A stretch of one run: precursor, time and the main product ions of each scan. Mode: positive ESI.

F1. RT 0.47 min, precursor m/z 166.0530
strong (>30%): 94.018 103.010 107.029 108.001 120.040 122.019 123.027 136.037 166.053
medium (5-30%): 148.039

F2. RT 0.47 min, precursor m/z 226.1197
strong (>30%): 98.051 134.022 178.053 224.102 226.119
medium (5-30%): 108.001 124.072 125.031 136.037 181.065

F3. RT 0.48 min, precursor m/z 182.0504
strong (>30%): 108.001 136.038
medium (5-30%): 109.008 118.977 122.019 137.043 151.027 164.038 180.071 182.051

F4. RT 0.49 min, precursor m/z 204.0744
strong (>30%): 107.029 204.074
medium (5-30%): 125.007 132.042 144.044 158.063 159.068 186.062 187.069 202.059

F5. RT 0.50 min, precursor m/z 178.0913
strong (>30%): 107.029 120.040 132.042 133.014 178.092
medium (5-30%): 108.037 121.046 134.057 136.038 151.028

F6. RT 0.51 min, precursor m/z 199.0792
strong (>30%): 108.025 109.032 121.035 133.037 135.053 163.053
medium (5-30%): 107.017 125.031 137.033 145.040

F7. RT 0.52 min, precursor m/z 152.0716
strong (>30%): 80.984 109.009 150.056
medium (5-30%): 80.000 108.001 120.003 122.019 126.014 134.021 152.069

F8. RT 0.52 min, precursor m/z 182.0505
strong (>30%): 108.001 122.019 136.038 180.071
medium (5-30%): 107.029 109.009 123.027 137.044 164.037 182.051

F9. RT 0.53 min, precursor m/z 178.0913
strong (>30%): 107.029 120.040 132.042 178.092
medium (5-30%): 108.035 121.045 133.013 133.048 134.021 136.037

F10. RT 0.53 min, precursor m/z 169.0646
strong (>30%): 107.017 119.019 121.035 133.037
medium (5-30%): 70.013 95.014 108.025 118.011 122.019 169.065

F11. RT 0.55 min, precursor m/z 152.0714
strong (>30%): 80.984 108.001 109.009 150.056
medium (5-30%): 93.010 120.003 122.019 126.015 134.021 137.008

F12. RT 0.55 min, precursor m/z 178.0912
strong (>30%): 107.029 120.040 132.042 178.091
medium (5-30%): 92.003 108.037 121.046 133.014 133.048 134.021

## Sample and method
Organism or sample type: Pseudomonas fluorescens
Mass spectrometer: impact HD
Time: day 7
Extract: 50% methanol in water
Material: ground coffee culture extract
Data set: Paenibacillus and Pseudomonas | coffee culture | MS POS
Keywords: Coffee, Microbial culture
